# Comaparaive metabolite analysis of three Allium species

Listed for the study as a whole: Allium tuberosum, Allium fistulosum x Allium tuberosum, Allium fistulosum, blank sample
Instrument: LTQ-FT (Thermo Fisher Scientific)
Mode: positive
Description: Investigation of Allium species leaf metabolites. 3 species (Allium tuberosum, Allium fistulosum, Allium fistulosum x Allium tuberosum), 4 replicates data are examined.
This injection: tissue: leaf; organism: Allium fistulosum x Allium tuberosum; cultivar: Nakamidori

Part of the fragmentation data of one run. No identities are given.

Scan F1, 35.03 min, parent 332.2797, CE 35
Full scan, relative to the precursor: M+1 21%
<mass>314.176 296.355 268.208</mass>
<I>100 35 13</I>

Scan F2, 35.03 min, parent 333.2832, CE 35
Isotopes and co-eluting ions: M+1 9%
<mass>315.223 314.256 297.240 296.233 269.313 268.228 252.226</mass>
<I>100 39 37 14 13 7 4</I>

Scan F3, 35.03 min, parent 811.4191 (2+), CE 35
<mass>736.567 679.875 680.555 737.491 1164.538 788.113 666.074 722.696 1165.528 1065.447 793.235 801.716 1221.627 789.037 1066.532 994.515 728.202 1222.646 1166.519 794.107</mass>
<I>100 29 25 19 18 16 13 11 10 9 7 7 7 6 5 4 4 4 3 3</I>

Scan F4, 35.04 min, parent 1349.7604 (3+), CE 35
<mass>1642.596 1476.986 1641.815 652.032 1476.288 1698.792 765.025 1403.507 489.016</mass>
<I>100 18 13 8 8 7 6 5 3</I>

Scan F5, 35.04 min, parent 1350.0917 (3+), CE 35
<mass>1311.141 764.966</mass>
<I>100 9</I>

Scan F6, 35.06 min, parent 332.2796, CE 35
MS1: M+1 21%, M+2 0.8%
<mass>314.187 296.299 268.201 251.294</mass>
<I>100 36 16 3</I>

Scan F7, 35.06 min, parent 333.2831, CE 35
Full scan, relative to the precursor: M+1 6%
<mass>315.271 297.364 314.175 269.318 268.089 252.216</mass>
<I>100 37 24 15 5 3</I>

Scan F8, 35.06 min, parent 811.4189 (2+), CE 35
<mass>736.604 680.064 737.480 788.149 1164.520 1165.505 681.066 666.012 723.106 722.416 1065.436 793.489 1221.590 801.701 789.164 792.794 727.651 666.881 994.440 1222.576 1166.557 1066.475</mass>
<I>100 52 22 19 18 10 10 9 9 9 8 7 7 7 6 5 5 5 5 4 4 4</I>

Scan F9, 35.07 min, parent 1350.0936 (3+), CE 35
<mass>1642.249 1476.818 1642.999 1698.727 652.140 1403.104 765.054 1132.839 488.975 1550.495 1199.343 1095.030 1187.380</mass>
<I>100 23 22 11 11 7 6 5 4 4 3 3 3</I>

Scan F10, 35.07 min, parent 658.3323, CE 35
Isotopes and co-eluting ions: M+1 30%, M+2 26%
<mass>332.247 333.258 314.162 296.296 640.164 326.778 268.304</mass>
<I>100 11 7 6 4 4 3</I>

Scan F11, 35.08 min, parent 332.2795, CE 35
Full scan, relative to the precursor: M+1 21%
<mass>314.190 296.222 268.294 251.289</mass>
<I>100 36 14 4</I>

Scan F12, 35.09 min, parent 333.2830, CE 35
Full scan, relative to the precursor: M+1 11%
<mass>315.241 297.209 314.222 269.260 296.308 268.214 252.278</mass>
<I>100 39 23 15 10 5 4</I>

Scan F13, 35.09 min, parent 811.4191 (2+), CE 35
<mass>736.362 737.066 680.065 788.130 1164.499 722.557 666.187 1165.500 681.018 801.817 1065.452 1221.532 789.026 793.212 1222.640 1066.596 1166.560 794.068 728.188 723.480 994.420 737.934</mass>
<I>100 85 76 30 24 20 20 16 15 14 12 9 9 9 7 7 7 6 5 5 4 4</I>

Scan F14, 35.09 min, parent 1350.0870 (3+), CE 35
<mass>1642.581 1699.167 1476.682 652.172 1403.169 1477.401 765.094 1095.247 1198.997 1133.127 1643.655 1633.465</mass>
<I>100 14 14 8 8 6 4 4 4 3 3 3</I>

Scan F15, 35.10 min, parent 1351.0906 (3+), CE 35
<mass>1642.901 1642.041 1699.269 1477.428 1133.204 1476.632 652.033 1403.153 1095.551 765.159 766.223 489.054</mass>
<I>100 13 11 11 10 9 8 6 5 4 4 4</I>

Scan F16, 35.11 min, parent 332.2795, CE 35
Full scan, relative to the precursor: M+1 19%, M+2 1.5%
<mass>314.245 296.222 268.265</mass>
<I>100 38 15</I>

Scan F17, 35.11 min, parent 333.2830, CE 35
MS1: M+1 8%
<mass>315.239 297.244 314.272 296.249 252.275</mass>
<I>100 48 40 10 4</I>

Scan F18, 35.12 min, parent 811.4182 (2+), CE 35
<mass>736.597 680.097 788.123 737.528 1164.549 1165.522 666.616 722.959 681.108 1065.549 801.827 665.815 1221.514 793.227 1222.606 722.325 794.119 727.685 994.469 1066.496 789.020</mass>
<I>100 55 21 19 18 11 11 11 9 9 8 8 7 6 6 6 5 5 4 4 4</I>

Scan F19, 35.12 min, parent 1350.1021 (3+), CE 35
<mass>1642.580 1641.881 1476.628 652.033 764.995 1698.827 1132.885 1403.071 1198.777 489.072 1593.894 1095.086 1780.430</mass>
<I>100 50 27 11 10 9 8 7 6 6 4 3 3</I>

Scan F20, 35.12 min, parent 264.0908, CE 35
<mass>248.984 246.246 235.962</mass>
<I>100 4 3</I>

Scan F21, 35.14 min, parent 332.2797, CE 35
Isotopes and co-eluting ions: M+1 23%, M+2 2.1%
<mass>314.190 296.242 268.296</mass>
<I>100 37 14</I>

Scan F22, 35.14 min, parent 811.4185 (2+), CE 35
<mass>737.038 736.312 679.840 680.620 788.085 1164.551 722.597 1165.504 665.835 793.569 1065.516 1221.609 666.555 801.765 1066.553 994.511 789.186 727.550 1222.535 1166.557 723.468 738.089</mass>
<I>100 83 49 45 28 27 16 14 12 12 11 11 10 9 7 6 6 6 5 5 5 4</I>

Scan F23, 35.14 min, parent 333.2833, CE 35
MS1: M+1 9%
<mass>315.256 297.242 314.368 269.257 268.242 252.318</mass>
<I>100 36 20 17 4 4</I>

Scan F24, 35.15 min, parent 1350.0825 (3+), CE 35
<mass>1642.414 1476.546 652.134 1698.891 1641.644 765.055 1132.792 489.130 1198.644 1699.500 1477.327</mass>
<I>100 10 8 7 6 6 5 4 4 3 3</I>

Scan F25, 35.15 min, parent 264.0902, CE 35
<mass>249.037 246.198 251.027</mass>
<I>100 5 3</I>

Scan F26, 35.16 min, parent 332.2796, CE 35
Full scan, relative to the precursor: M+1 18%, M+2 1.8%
<mass>314.234 296.221 268.303</mass>
<I>100 39 14</I>

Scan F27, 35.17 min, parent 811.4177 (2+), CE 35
<mass>736.361 737.082 679.788 680.405 788.073 1164.592 722.654 1165.570 681.031 1065.484 793.166 801.649 665.786 666.570 1221.569 789.067 737.983 794.199 1066.474 1222.534 723.459 728.509</mass>
<I>100 87 43 31 27 26 21 15 13 12 12 12 12 11 9 8 7 7 6 6 6 5</I>

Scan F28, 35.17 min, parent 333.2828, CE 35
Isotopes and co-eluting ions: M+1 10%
<mass>315.206 297.244 269.240 314.142 296.235 268.303 252.265</mass>
<I>100 34 15 14 5 4 3</I>

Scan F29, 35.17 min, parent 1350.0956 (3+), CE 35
<mass>1642.501 1476.730 1641.847 1698.839 651.950 1477.504 1403.258 1133.077 765.036 1476.102</mass>
<I>100 17 16 9 8 5 4 4 4 3</I>

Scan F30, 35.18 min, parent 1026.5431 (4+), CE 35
<mass>997.043 968.885 992.588 988.215 991.252 990.335 938.678 1113.874 1199.317 1064.181 882.160 853.647 932.404 1353.513 1061.563 825.532 1198.564 1170.629 1064.997 923.301 652.112 964.477</mass>
<I>100 38 35 24 20 19 18 15 14 14 13 10 8 8 7 7 7 6 6 6 5 5</I>

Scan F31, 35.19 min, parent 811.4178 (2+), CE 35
<mass>736.592 680.094 737.516 788.088 1164.527 722.651 666.102 1165.522 681.046 1065.491 801.739 793.286 1221.589 1222.629 789.014 994.409 1066.447 727.695 794.109 1166.581</mass>
<I>100 44 23 18 15 13 11 11 9 8 7 7 6 5 5 4 4 4 4 3</I>

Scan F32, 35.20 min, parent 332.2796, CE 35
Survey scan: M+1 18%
<mass>314.193 296.220</mass>
<I>100 37</I>

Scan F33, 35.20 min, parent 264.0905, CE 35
<mass>248.990 246.192</mass>
<I>100 4</I>

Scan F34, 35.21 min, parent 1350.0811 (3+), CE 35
<mass>1642.584 1641.872 1476.638 1699.196 651.960 1403.645 765.163 1132.928 1644.371 1198.721 489.048 1095.325 1402.975 652.853 1477.473</mass>
<I>100 50 20 16 10 8 8 8 5 5 4 4 3 3 3</I>

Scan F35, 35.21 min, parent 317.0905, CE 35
<mass>298.254 280.261 299.333 261.159 250.280 272.749 262.315 288.699</mass>
<I>100 42 13 7 7 6 5 3</I>

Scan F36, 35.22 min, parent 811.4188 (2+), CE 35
<mass>736.573 679.852 680.551 737.610 1164.539 722.669 787.846 788.568 1165.481 666.485 1221.524 793.294 665.826 1065.496 728.181 801.758 794.067 723.533 994.380 1222.625 1066.518 1166.468</mass>
<I>100 32 28 20 16 14 12 12 10 10 8 7 7 7 6 5 5 5 5 5 4 3</I>

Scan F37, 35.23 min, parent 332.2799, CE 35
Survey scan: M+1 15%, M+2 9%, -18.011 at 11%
<mass>314.187 296.322 251.280</mass>
<I>100 36 3</I>

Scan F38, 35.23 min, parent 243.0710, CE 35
<mass>225.132 201.965 235.072 168.933 234.283 115.086 215.235 185.209 145.102 77.040 183.186 195.062 215.981 113.126 186.901 163.006 236.737 143.177 133.057 155.196 213.906 159.084</mass>
<I>100 79 48 27 22 14 10 10 9 9 8 8 7 7 7 6 4 4 4 3 3 3</I>

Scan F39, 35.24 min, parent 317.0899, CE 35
<mass>298.280 280.271 242.249 281.178 299.291 260.970 262.210 290.359 271.239 243.306</mass>
<I>100 35 18 7 6 6 4 3 3 3</I>

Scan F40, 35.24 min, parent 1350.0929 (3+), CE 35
<mass>1642.874 1642.193 1476.614 1477.292 765.152 652.004 1133.028 1699.073 1403.081 488.926 1198.973 766.156 1095.230 1644.036 1593.820 1403.866 1478.138</mass>
<I>100 87 25 14 14 13 12 11 10 6 5 4 4 4 4 3 3</I>

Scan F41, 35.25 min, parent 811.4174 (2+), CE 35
<mass>736.591 679.850 680.560 737.407 1164.570 722.704 666.039 788.674 787.842 1165.584 793.620 1065.456 801.743 1221.510 1222.616 727.830 666.994 994.406 738.026 1166.611 1066.533</mass>
<I>100 32 32 20 15 14 12 11 11 10 9 8 8 8 6 5 4 4 4 4 3</I>

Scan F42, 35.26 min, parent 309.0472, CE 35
<mass>281.029 245.094 267.002 203.081 291.246 244.110 201.981 246.132 279.931 265.906 209.138 210.104 268.105 181.159 175.011 282.933 264.983 175.969 263.059 282.016</mass>
<I>100 80 32 20 14 11 11 10 10 10 7 7 6 4 4 4 4 4 3 3</I>

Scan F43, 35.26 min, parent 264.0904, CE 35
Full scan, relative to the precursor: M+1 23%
<mass>249.017 222.908</mass>
<I>100 4</I>

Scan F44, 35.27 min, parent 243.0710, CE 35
<mass>225.120 202.061 235.733 234.980 168.967 227.875 221.211 199.098 178.947 194.846 215.100 128.956 183.075 115.148 113.032 201.153 185.154 206.188</mass>
<I>100 67 50 45 25 10 8 8 8 8 7 6 6 6 5 5 4 3</I>

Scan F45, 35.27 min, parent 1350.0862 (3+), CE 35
<mass>1358.753 1641.794 1633.586 1132.708 1318.085 1355.357</mass>
<I>100 87 42 27 9 8</I>

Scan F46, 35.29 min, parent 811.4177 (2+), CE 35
<mass>736.592 680.107 737.496 1164.511 666.064 722.644 788.639 680.951 1165.538 1065.504 787.901 793.224 801.747 1221.623 1222.633 727.702 1166.511 723.528 794.099 1066.529 994.484 666.971</mass>
<I>100 49 22 17 12 12 11 10 10 8 8 6 6 5 5 5 5 5 4 4 4 3</I>

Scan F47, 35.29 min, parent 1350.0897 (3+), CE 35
<mass>1642.525 1476.604 1641.771 765.154 1698.751 1132.834 651.939 1095.238 1403.244 1550.489 1198.689 489.013 652.963</mass>
<I>100 23 8 7 5 5 5 4 4 4 3 3 3</I>

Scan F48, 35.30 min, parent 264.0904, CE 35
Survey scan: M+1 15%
<mass>249.014 223.068 218.144 246.253</mass>
<I>100 5 5 5</I>

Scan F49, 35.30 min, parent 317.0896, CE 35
<mass>298.304 280.227 242.292 262.179 250.199 261.093 281.263</mass>
<I>100 38 18 6 5 5 5</I>

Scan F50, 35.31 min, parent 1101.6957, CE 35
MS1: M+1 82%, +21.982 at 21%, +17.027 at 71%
<mass>665.302 666.306 1084.677 647.242 485.248 1083.562 648.232 486.243 1043.425 1044.479 607.143 339.111 892.286 891.542 893.164 608.241 970.490 504.172 971.538 633.189 745.627 637.397</mass>
<I>100 64 31 30 24 23 18 17 16 15 10 7 7 6 5 5 5 4 4 4 4 3</I>

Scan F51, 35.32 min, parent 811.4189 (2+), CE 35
<mass>736.573 680.060 737.505 788.143 1164.562 666.093 681.019 1165.528 723.150 1065.464 722.374 793.688 801.658 1221.636 789.048 1066.454 1222.720 994.424 728.036</mass>
<I>100 46 21 20 16 13 11 10 9 8 7 7 7 7 6 4 4 4 4</I>

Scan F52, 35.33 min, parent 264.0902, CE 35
<mass>248.982 218.040 222.995 246.072 235.836</mass>
<I>100 4 4 3 3</I>

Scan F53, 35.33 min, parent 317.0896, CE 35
<mass>298.243 280.312 299.289 212.164 261.049 281.342 262.233 250.245 263.286</mass>
<I>100 36 12 7 6 6 6 5 3</I>

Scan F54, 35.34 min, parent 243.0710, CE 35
<mass>235.235 225.178 202.039 222.136 226.157 77.087 197.182 215.134 169.144 115.125 120.971 179.203 170.182 184.961 207.038 187.201 129.130 211.152 199.111 194.830 109.141</mass>
<I>100 80 71 34 17 12 11 10 6 6 6 5 5 5 5 4 4 4 4 3 3</I>

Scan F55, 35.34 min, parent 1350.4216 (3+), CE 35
<mass>1642.063 1642.829 1476.400 1699.382 765.291 1403.362 1198.809 1477.044 652.171 1132.866 1402.732 1549.558 1780.129 1064.867 1644.393 489.091 1698.496 1782.507</mass>
<I>100 55 14 11 10 9 9 8 8 7 6 6 5 5 4 4 3 3</I>

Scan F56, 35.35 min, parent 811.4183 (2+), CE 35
<mass>736.555 680.096 737.493 788.090 722.555 1164.520 1165.506 666.562 801.658 1221.507 1065.467 681.061 665.762 789.017 793.579 727.761 994.298 1066.579 1222.591 792.832 1166.599</mass>
<I>100 48 21 20 14 14 9 9 6 6 6 6 6 5 5 5 4 4 3 3 3</I>

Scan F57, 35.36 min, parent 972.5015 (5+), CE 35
<mass>1296.441 1132.387 1167.863 1463.387 1370.361 1462.582 1369.531 1297.317 901.678 1112.854 639.175 1108.466 1196.872 707.118 1267.935 1105.365 1071.645 755.747 1174.124 1295.512 949.041 595.341</mass>
<I>100 67 64 50 44 43 41 39 36 29 27 27 26 23 21 20 19 19 18 17 17 17</I>

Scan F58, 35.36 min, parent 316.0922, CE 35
<mass>298.220 297.221 261.034 274.709 307.992 270.276 262.248 279.214 304.887 293.092 242.262 288.894 268.127 300.926 221.955 283.205 250.774 304.192 245.968 208.175 301.769 299.116</mass>
<I>100 96 35 24 21 19 17 15 13 12 8 8 7 7 6 6 6 5 4 4 4 4</I>

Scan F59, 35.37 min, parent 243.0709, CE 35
<mass>225.205 222.227 201.989 212.182 227.095 219.766 168.997 212.914 131.150 221.153 206.838 197.130 199.245 230.034 143.144 194.957 230.983 201.114 144.974 160.881 129.000 157.185</mass>
<I>100 90 67 20 16 15 12 9 9 9 9 6 6 5 5 5 5 4 4 4 4 3</I>

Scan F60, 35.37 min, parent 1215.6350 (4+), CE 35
<mass>1775.726 1463.447 1774.998 1462.689 1296.399 1776.519 1369.874 1620.910 1454.231 1570.087 1766.416 1519.426 1370.772 1308.759 1361.190 1184.302 1620.186 1167.552 1132.125 544.294 1405.622 1287.448</mass>
<I>100 72 52 37 32 26 26 24 23 22 19 19 17 17 16 16 15 14 14 13 12 12</I>
